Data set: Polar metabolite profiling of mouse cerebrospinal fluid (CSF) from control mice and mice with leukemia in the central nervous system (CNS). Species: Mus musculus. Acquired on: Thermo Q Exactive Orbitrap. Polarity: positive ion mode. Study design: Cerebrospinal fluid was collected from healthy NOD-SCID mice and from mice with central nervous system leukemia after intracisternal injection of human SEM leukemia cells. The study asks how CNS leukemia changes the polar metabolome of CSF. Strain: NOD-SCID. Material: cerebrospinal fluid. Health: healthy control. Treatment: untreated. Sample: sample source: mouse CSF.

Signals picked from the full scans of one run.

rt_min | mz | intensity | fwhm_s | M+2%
7.17 | 322.196 | 4.5e5 | 11 | -
7.17 | 206.077 | 4.4e5 | 22 | -
7.17 | 89.071 | 4.1e5 | 43 | -
7.17 | 362.191 | 3.6e5 | 19 | -
7.20 | 227.102 | 2.5e6 | 14 | -
7.20 | 211.069 | 1.5e6 | 6 | -
7.20 | 239.102 | 1.2e6 | 22 | -
7.20 | 348.176 | 1.2e6 | 10 | -
7.20 | 280.138 | 1.0e6 | 10 | -
7.20 | 288.107 | 1.0e6 | 27 | -
7.20 | 308.144 | 8.8e5 | 6 | -
7.20 | 242.113 | 8.4e5 | 10 | -
7.20 | 504.302 | 5.3e5 | 11 | -
7.20 | 262.128 | 4.4e5 | 6 | -
7.20 | 297.107 | 4.0e5 | 35 | -
7.20 | 284.123 | 3.7e5 | 19 | -
7.20 | 290.170 | 3.4e5 | 11 | -
7.20 | 412.228 | 3.2e5 | 11 | -
7.23 | 590.052 | 2.5e6 | 8 | -
7.23 | 206.102 | 2.5e6 | 10 | -
7.23 | 198.076 | 2.0e6 | 10 | -
7.23 | 259.092 | 1.9e6 | 11 | -
7.23 | 289.102 | 1.9e6 | 8 | -
7.23 | 109.039 | 1.8e6 | 10 | -
7.23 | 559.997 | 1.8e6 | 6 | -
7.23 | 129.066 | 1.7e6 | 8 | -
7.23 | 180.065 | 1.7e6 | 6 | -
7.23 | 331.113 | 1.7e6 | 8 | -
7.23 | 347.108 | 1.7e6 | 10 | -
7.23 | 368.127 | 1.6e6 | 8 | -
7.23 | 242.065 | 1.6e6 | 10 | -
7.23 | 303.070 | 1.6e6 | 10 | -
7.23 | 205.118 | 1.6e6 | 10 | -
7.23 | 362.144 | 1.5e6 | 10 | -
7.23 | 234.144 | 1.5e6 | 6 | -
7.23 | 299.075 | 1.4e6 | 6 | -
7.23 | 263.159 | 1.3e6 | 6 | -
7.23 | 306.165 | 1.3e6 | 8 | -
7.23 | 195.076 | 1.2e6 | 10 | -
7.23 | 361.123 | 1.2e6 | 8 | -
7.23 | 277.139 | 1.2e6 | 10 | -
7.23 | 271.092 | 1.1e6 | 11 | -
7.23 | 229.118 | 1.1e6 | 11 | -
7.23 | 261.144 | 1.1e6 | 8 | -
7.23 | 286.103 | 1.0e6 | 8 | -
7.23 | 335.107 | 1.0e6 | 6 | -
7.23 | 251.123 | 1.0e6 | 10 | -
7.23 | 257.112 | 1.0e6 | 14 | -
7.23 | 305.097 | 1.0e6 | 11 | -
7.23 | 299.159 | 1.0e6 | 5 | -
7.23 | 436.144 | 1.0e6 | 10 | -
7.23 | 186.039 | 8.6e5 | 8 | -
7.23 | 168.011 | 8.3e5 | 10 | -
7.23 | 147.076 | 7.6e5 | 11 | -
7.23 | 322.160 | 7.4e5 | 8 | -
7.23 | 310.162 | 6.6e5 | 6 | -
7.23 | 561.994 | 6.2e5 | 6 | -
7.23 | 287.123 | 6.2e5 | 98 | -
7.23 | 228.086 | 6.1e5 | 22 | -
7.23 | 422.128 | 6.1e5 | 8 | -
7.23 | 240.050 | 6.0e5 | 10 | -
7.23 | 272.123 | 5.9e5 | 17 | -
7.23 | 289.139 | 5.7e5 | 19 | -
7.23 | 259.128 | 5.3e5 | 8 | -
7.23 | 320.181 | 5.0e5 | 11 | -
7.23 | 210.076 | 4.9e5 | 13 | -
7.23 | 311.086 | 4.8e5 | 8 | -
7.23 | 348.128 | 4.8e5 | 38 | -
7.23 | 236.112 | 4.7e5 | 22 | -
7.23 | 332.144 | 4.4e5 | 21 | -
7.23 | 154.097 | 4.3e5 | 40 | -
7.23 | 268.128 | 4.1e5 | 25 | -
7.23 | 328.113 | 4.1e5 | 13 | -
7.23 | 297.069 | 4.0e5 | 22 | -
7.23 | 334.160 | 4.0e5 | 10 | -
7.23 | 121.062 | 3.7e5 | 13 | -
7.23 | 123.096 | 3.7e5 | 11 | -
7.23 | 385.087 | 3.6e5 | 6 | -
7.23 | 256.129 | 2.7e5 | 59 | -
7.25 | 194.048 | 2.7e6 | 10 | -
7.25 | 245.112 | 2.7e6 | 14 | -
7.25 | 77.091 | 2.6e6 | 16 | -
7.25 | 190.071 | 2.6e6 | 11 | -
7.25 | 72.081 | 2.4e6 | 16 | -
7.25 | 302.086 | 2.3e6 | 10 | -
7.25 | 290.086 | 2.3e6 | 8 | -
7.25 | 188.091 | 2.2e6 | 14 | -
7.25 | 170.081 | 1.9e6 | 13 | -
7.25 | 367.004 | 1.8e6 | 10 | -
7.25 | 199.071 | 1.8e6 | 11 | -
7.25 | 266.086 | 1.8e6 | 10 | -
7.25 | 183.076 | 1.7e6 | 14 | -
7.25 | 303.081 | 1.6e6 | 8 | -
7.25 | 264.071 | 1.5e6 | 8 | -
7.25 | 249.108 | 1.4e6 | 76 | -
7.25 | 143.045 | 1.4e6 | 8 | -
7.25 | 333.081 | 1.4e6 | 13 | -
7.25 | 387.102 | 1.4e6 | 10 | -
7.25 | 103.039 | 1.3e6 | 22 | -
7.25 | 294.081 | 1.3e6 | 8 | -
7.25 | 278.086 | 1.2e6 | 11 | -
7.25 | 178.107 | 1.2e6 | 8 | -
7.25 | 454.054 | 1.2e6 | 6 | -
7.25 | 299.086 | 1.1e6 | 6 | -
7.25 | 347.096 | 1.1e6 | 11 | -
7.25 | 345.081 | 1.1e6 | 43 | -
7.25 | 241.081 | 1.0e6 | 10 | -
7.25 | 270.060 | 1.0e6 | 6 | -
7.25 | 258.060 | 1.0e6 | 8 | -
7.25 | 273.060 | 1.0e6 | 11 | -
7.25 | 359.107 | 9.8e5 | 13 | -
7.25 | 277.102 | 9.8e5 | 16 | -
7.25 | 255.097 | 9.6e5 | 22 | -
7.25 | 176.037 | 9.5e5 | 8 | -
7.25 | 377.118 | 8.7e5 | 8 | -
7.25 | 320.096 | 8.5e5 | 10 | -
7.25 | 85.028 | 8.4e5 | 19 | -
7.25 | 278.123 | 8.3e5 | 13 | -
7.25 | 174.039 | 8.2e5 | 13 | -
7.25 | 380.118 | 8.2e5 | 6 | -
7.25 | 391.086 | 8.1e5 | 10 | -
7.25 | 287.086 | 8.0e5 | 11 | -
7.25 | 226.070 | 8.0e5 | 13 | -
7.25 | 200.055 | 8.0e5 | 10 | -
7.25 | 212.055 | 7.6e5 | 6 | -
7.25 | 314.086 | 7.6e5 | 11 | -
7.25 | 354.102 | 7.5e5 | 11 | -
7.25 | 341.097 | 7.5e5 | 13 | -
7.25 | 303.118 | 6.7e5 | 30 | -
7.25 | 289.091 | 6.6e5 | 19 | -
7.25 | 359.060 | 6.6e5 | 6 | -
7.25 | 253.081 | 6.3e5 | 16 | -
7.25 | 316.112 | 6.1e5 | 10 | -
7.25 | 392.117 | 6.0e5 | 14 | -
7.25 | 267.097 | 5.8e5 | 92 | -
7.25 | 218.102 | 5.8e5 | 16 | -
7.25 | 236.076 | 5.7e5 | 8 | -
7.25 | 330.081 | 5.6e5 | 21 | -
7.25 | 342.081 | 5.4e5 | 8 | -
7.25 | 290.134 | 5.4e5 | 22 | -
7.25 | 205.090 | 5.4e5 | 21 | -
7.25 | 438.160 | 5.2e5 | 10 | -
7.25 | 283.092 | 5.1e5 | 14 | -
7.25 | 378.102 | 4.9e5 | 13 | -
7.25 | 209.055 | 4.9e5 | 10 | -
7.25 | 331.065 | 4.8e5 | 10 | -
7.25 | 201.050 | 4.8e5 | 45 | -
7.25 | 434.128 | 4.4e5 | 10 | -
7.25 | 246.108 | 4.0e5 | 6 | -
7.25 | 298.091 | 4.0e5 | 14 | -
7.25 | 167.045 | 4.0e5 | 10 | -
7.25 | 302.134 | 3.7e5 | 32 | -
7.25 | 346.112 | 3.5e5 | 13 | -
7.25 | 125.107 | 3.3e5 | 118 | -
7.25 | 136.039 | 3.3e5 | 32 | -
7.25 | 336.128 | 3.2e5 | 22 | -
7.28 | 233.065 | 2.3e6 | 8 | -
7.28 | 304.186 | 1.3e6 | 56 | -
7.28 | 196.060 | 1.3e6 | 10 | -
7.28 | 185.055 | 9.0e5 | 13 | -
7.28 | 255.049 | 9.0e5 | 8 | -
7.28 | 385.075 | 7.8e5 | 10 | -
7.28 | 361.076 | 7.5e5 | 11 | -
7.28 | 187.107 | 7.4e5 | 38 | -
7.28 | 242.124 | 5.9e5 | 21 | -
7.28 | 181.060 | 5.6e5 | 8 | -
7.28 | 363.091 | 5.0e5 | 6 | -
7.28 | 347.060 | 4.5e5 | 8 | -
7.28 | 375.091 | 4.3e5 | 10 | -
7.28 | 389.070 | 3.6e5 | 13 | -
7.28 | 394.133 | 3.4e5 | 16 | -
7.28 | 151.050 | 3.3e5 | 11 | -
7.30 | 306.081 | 1.4e6 | 10 | -
7.30 | 246.144 | 1.1e6 | 16 | -
7.30 | 120.070 | 7.2e5 | 8 | -
7.30 | 194.092 | 6.1e5 | 13 | -
7.30 | 454.154 | 5.2e5 | 10 | -
7.33 | 155.045 | 2.5e6 | 14 | -
7.33 | 215.066 | 1.9e6 | 21 | -
7.33 | 137.034 | 8.6e5 | 13 | -
7.33 | 175.071 | 8.0e5 | 16 | -
7.33 | 326.107 | 7.8e5 | 16 | -
7.33 | 140.034 | 6.5e5 | 8 | -
7.33 | 241.117 | 5.7e5 | 16 | -
7.33 | 122.072 | 5.2e5 | 11 | -
7.33 | 122.091 | 5.1e5 | 8 | -
7.33 | 121.087 | 4.6e5 | 14 | -
7.33 | 408.598 | 3.8e5 | 11 | -
7.33 | 320.133 | 3.6e5 | 13 | -
7.36 | 401.238 | 6.3e5 | 30 | -
7.38 | 75.075 | 2.4e6 | 17 | -
7.38 | 121.081 | 2.1e6 | 21 | -
7.38 | 369.153 | 5.9e5 | 8 | -
7.38 | 322.196 | 4.6e5 | 16 | -
7.38 | 207.098 | 4.0e5 | 13 | -
7.38 | 242.149 | 3.4e5 | 40 | -
7.41 | 454.275 | 1.7e6 | 24 | -
7.41 | 322.093 | 1.1e6 | 10 | -
7.41 | 191.139 | 1.1e6 | 14 | -
7.41 | 148.077 | 1.0e6 | 14 | -
7.41 | 320.217 | 7.0e5 | 16 | -
7.41 | 293.086 | 3.6e5 | 40 | -
7.41 | 324.201 | 3.5e5 | 19 | -
7.41 | 110.060 | 2.7e5 | 27 | -
7.41 | 127.086 | 2.3e5 | 11 | -
7.44 | 123.078 | 2.6e6 | 14 | -
7.44 | 122.075 | 1.2e6 | 19 | -
7.44 | 250.144 | 1.0e6 | 10 | -
7.44 | 122.090 | 9.1e5 | 10 | -
7.44 | 172.108 | 7.0e5 | 16 | -
7.44 | 200.139 | 6.3e5 | 14 | -
7.44 | 349.730 | 6.0e5 | 27 | -
7.44 | 423.198 | 5.5e5 | 33 | -
7.44 | 260.160 | 5.4e5 | 22 | -
7.44 | 257.149 | 5.1e5 | 14 | -
7.44 | 214.118 | 3.1e5 | 17 | -
7.44 | 276.177 | 2.9e5 | 14 | -
7.46 | 333.168 | 2.4e6 | 16 | -
7.46 | 122.045 | 2.0e6 | 11 | -
7.46 | 322.076 | 1.3e6 | 30 | -
7.46 | 402.056 | 7.6e5 | 27 | -
7.46 | 226.054 | 7.5e5 | 13 | -
7.46 | 121.076 | 4.9e5 | 121 | -
7.46 | 122.093 | 4.7e5 | 13 | -
7.46 | 290.207 | 4.0e5 | 11 | -
7.46 | 226.118 | 3.0e5 | 21 | -
7.46 | 335.222 | 2.8e5 | 13 | -
7.46 | 241.034 | 2.8e5 | 11 | -
7.49 | 392.135 | 2.6e6 | 11 | -
7.49 | 384.149 | 1.1e6 | 11 | -
7.49 | 282.135 | 1.1e6 | 11 | -
7.49 | 122.088 | 8.2e5 | 16 | -
7.49 | 154.086 | 7.8e5 | 17 | -
7.49 | 371.233 | 7.8e5 | 16 | -
7.49 | 239.665 | 7.4e5 | 17 | -
7.49 | 122.071 | 7.3e5 | 14 | -
7.49 | 308.159 | 6.5e5 | 22 | -
7.49 | 391.138 | 6.0e5 | 13 | -
7.49 | 367.049 | 5.5e5 | 10 | -
7.49 | 357.080 | 5.2e5 | 24 | -
7.49 | 200.058 | 5.0e5 | 11 | -
7.49 | 221.149 | 4.7e5 | 40 | -
7.49 | 228.195 | 4.5e5 | 71 | -
7.49 | 143.118 | 4.5e5 | 22 | -
7.49 | 87.044 | 3.8e5 | 19 | -
7.49 | 118.122 | 3.3e5 | 24 | -
7.49 | 131.081 | 2.9e5 | 13 | -
7.49 | 149.044 | 2.1e5 | 13 | -
7.52 | 275.675 | 1.2e6 | 27 | -
7.52 | 284.133 | 9.7e5 | 19 | -
7.52 | 212.102 | 8.6e5 | 29 | -
7.52 | 158.165 | 5.8e5 | 52 | -
7.52 | 218.149 | 5.4e5 | 16 | -
7.52 | 172.116 | 4.9e5 | 64 | -
7.52 | 335.144 | 3.0e5 | 30 | -
7.52 | 380.238 | 2.7e5 | 17 | -
7.52 | 133.069 | 2.0e5 | 11 | -
7.54 | 300.071 | 1.3e6 | 25 | -
7.54 | 119.049 | 5.2e5 | 14 | -
7.54 | 223.128 | 5.2e5 | 14 | -
7.54 | 120.044 | 3.8e5 | 19 | -
7.54 | 289.072 | 3.5e5 | 6 | -
7.57 | 179.081 | 1.7e6 | 22 | -
7.57 | 166.050 | 1.5e6 | 22 | -
7.57 | 236.093 | 8.2e5 | 10 | -
7.57 | 365.118 | 5.7e5 | 30 | -
7.57 | 281.170 | 3.9e5 | 24 | -
7.57 | 106.082 | 3.3e5 | 10 | -
7.57 | 263.061 | 3.0e5 | 8 | -
7.57 | 114.111 | 2.3e5 | 24 | -
7.57 | 430.265 | 2.0e5 | 13 | -
7.60 | 123.044 | 1.1e6 | 16 | -
7.60 | 130.067 | 1.1e6 | 14 | -
7.60 | 285.057 | 1.0e6 | 24 | -
7.60 | 336.164 | 9.6e5 | 22 | -
7.60 | 113.034 | 8.0e5 | 19 | -
7.60 | 197.044 | 7.3e5 | 27 | -
7.60 | 231.170 | 7.0e5 | 19 | -
7.60 | 377.087 | 7.0e5 | 16 | -
7.60 | 156.074 | 6.0e5 | 11 | -
7.60 | 127.076 | 5.6e5 | 13 | -
7.60 | 147.044 | 5.3e5 | 13 | -
7.60 | 213.123 | 4.8e5 | 89 | -
7.60 | 327.070 | 4.3e5 | 32 | -
7.60 | 228.097 | 4.2e5 | 37 | -
7.60 | 173.081 | 3.5e5 | 14 | -
7.60 | 74.098 | 3.5e5 | 13 | -
7.60 | 454.176 | 3.5e5 | 11 | -
7.60 | 209.044 | 3.3e5 | 24 | -
7.60 | 157.097 | 3.2e5 | 33 | -
7.60 | 294.054 | 2.3e5 | 11 | -
7.62 | 75.100 | 1.9e6 | 138 | -
7.62 | 227.054 | 8.8e5 | 29 | -
7.62 | 444.149 | 3.4e5 | 6 | -
7.62 | 144.085 | 2.6e5 | 8 | -
7.62 | 435.252 | 2.5e5 | 16 | -
7.62 | 210.123 | 1.9e5 | 10 | -
7.65 | 228.134 | 7.9e5 | 24 | -
7.65 | 106.082 | 6.2e5 | 16 | -
7.65 | 219.133 | 3.7e5 | 11 | -
7.65 | 189.076 | 3.6e5 | 10 | -
7.65 | 304.065 | 3.2e5 | 43 | -
7.65 | 184.052 | 2.7e5 | 11 | -
7.68 | 192.113 | 1.5e6 | 27 | -
7.68 | 247.165 | 1.5e6 | 19 | -
7.68 | 361.220 | 8.9e5 | 13 | -
7.68 | 130.159 | 8.6e5 | 78 | -
7.68 | 283.128 | 6.6e5 | 33 | -
7.70 | 273.107 | 1.5e6 | 40 | -
7.70 | 167.154 | 6.8e5 | 197 | -
7.70 | 173.044 | 4.3e5 | 22 | -
7.70 | 190.084 | 3.7e5 | 14 | -
7.70 | 276.195 | 2.9e5 | 25 | -
7.70 | 303.081 | 2.9e5 | 29 | -
7.73 | 116.107 | 8.3e5 | 29 | -
7.73 | 74.098 | 5.4e5 | 13 | -
7.73 | 98.096 | 3.1e5 | 62 | -
7.73 | 107.083 | 2.9e5 | 13 | -
7.73 | 140.126 | 2.3e5 | 25 | -
7.76 | 172.133 | 5.6e5 | 81 | -
7.76 | 177.087 | 4.6e5 | 37 | -
7.76 | 238.072 | 4.3e5 | 19 | -
7.76 | 189.095 | 3.9e5 | 13 | -
7.76 | 235.128 | 3.7e5 | 38 | -
7.76 | 113.023 | 3.4e5 | 22 | -
7.76 | 244.092 | 2.9e5 | 19 | -
7.76 | 305.086 | 2.5e5 | 13 | -
7.76 | 193.060 | 2.4e5 | 14 | -
7.78 | 422.194 | 2.7e6 | 37 | -
7.78 | 100.112 | 1.6e6 | 30 | -
7.78 | 382.133 | 7.3e5 | 27 | -
7.78 | 372.212 | 7.1e5 | 11 | -
7.78 | 200.103 | 5.4e5 | 27 | -
7.78 | 293.105 | 4.8e5 | 49 | -
7.78 | 106.090 | 4.8e5 | 18 | -
7.78 | 269.076 | 4.4e5 | 35 | -
7.78 | 221.084 | 4.3e5 | 48 | -
7.78 | 293.133 | 4.2e5 | 40 | -
7.78 | 203.055 | 4.0e5 | 40 | -
7.78 | 414.005 | 3.7e5 | 41 | -
7.78 | 155.034 | 3.7e5 | 27 | -
7.78 | 162.104 | 3.5e5 | 16 | -
7.78 | 234.077 | 3.2e5 | 48 | -
7.78 | 289.175 | 3.0e5 | 21 | -
7.78 | 366.138 | 2.6e5 | 19 | -
7.81 | 285.071 | 7.7e5 | 22 | -
7.81 | 318.117 | 6.4e5 | 41 | -
7.81 | 257.160 | 5.2e5 | 22 | -
7.81 | 354.138 | 4.6e5 | 49 | -
7.81 | 201.050 | 4.5e5 | 35 | -
7.81 | 426.102 | 4.0e5 | 16 | -
7.81 | 178.049 | 4.0e5 | 6 | -
7.81 | 197.055 | 2.8e5 | 32 | -
7.81 | 390.138 | 2.7e5 | 11 | -
7.81 | 390.120 | 2.2e5 | 10 | -
7.81 | 162.167 | 2.1e5 | 11 | -
7.83 | 246.108 | 1.0e6 | 19 | -
7.83 | 162.105 | 9.7e5 | 16 | -
7.83 | 217.154 | 5.8e5 | 19 | -
7.83 | 428.274 | 3.4e5 | 49 | -
7.83 | 162.057 | 3.1e5 | 13 | -
7.86 | 143.034 | 2.5e6 | 17 | -
7.86 | 160.133 | 1.8e6 | 19 | -
7.86 | 333.213 | 1.1e6 | 24 | -
7.86 | 163.109 | 6.0e5 | 16 | -
7.86 | 232.129 | 4.8e5 | 38 | -
7.86 | 140.070 | 2.5e5 | 30 | -
7.86 | 372.091 | 2.4e5 | 22 | -
7.89 | 169.060 | 2.3e6 | 32 | -
7.89 | 580.068 | 1.8e6 | 29 | -
7.89 | 302.086 | 1.6e6 | 40 | -
7.89 | 174.039 | 9.9e5 | 37 | -
7.89 | 126.102 | 9.2e5 | 21 | -
7.89 | 306.117 | 9.0e5 | 75 | -
7.89 | 284.196 | 7.5e5 | 56 | -
7.89 | 89.034 | 7.2e5 | 16 | -
7.89 | 144.102 | 7.1e5 | 16 | -
7.89 | 210.097 | 4.0e5 | 52 | -
7.89 | 208.092 | 4.0e5 | 11 | -
7.89 | 109.076 | 3.7e5 | 35 | -
7.89 | 129.102 | 3.6e5 | 46 | -
7.89 | 168.076 | 3.5e5 | 24 | -
7.89 | 307.149 | 2.9e5 | 29 | -
7.89 | 297.107 | 2.8e5 | 11 | -
7.91 | 194.084 | 5.9e5 | 75 | -
7.91 | 194.117 | 5.8e5 | 103 | -
7.91 | 341.154 | 4.8e5 | 24 | -
7.91 | 422.128 | 3.0e5 | 14 | -
7.91 | 251.173 | 2.2e5 | 14 | -
7.94 | 345.165 | 4.4e5 | 11 | -
7.94 | 226.118 | 2.8e5 | 11 | -
7.94 | 347.108 | 2.6e5 | 17 | -
7.97 | 324.201 | 7.2e5 | 14 | -
7.97 | 246.144 | 4.1e5 | 19 | -
7.97 | 104.101 | 3.7e5 | 21 | -
7.97 | 302.134 | 3.6e5 | 33 | -
7.97 | 263.095 | 3.4e5 | 49 | -
7.97 | 403.084 | 3.1e5 | 19 | -
7.97 | 378.102 | 2.6e5 | 29 | -
7.99 | 629.008 | 1.5e6 | 16 | -
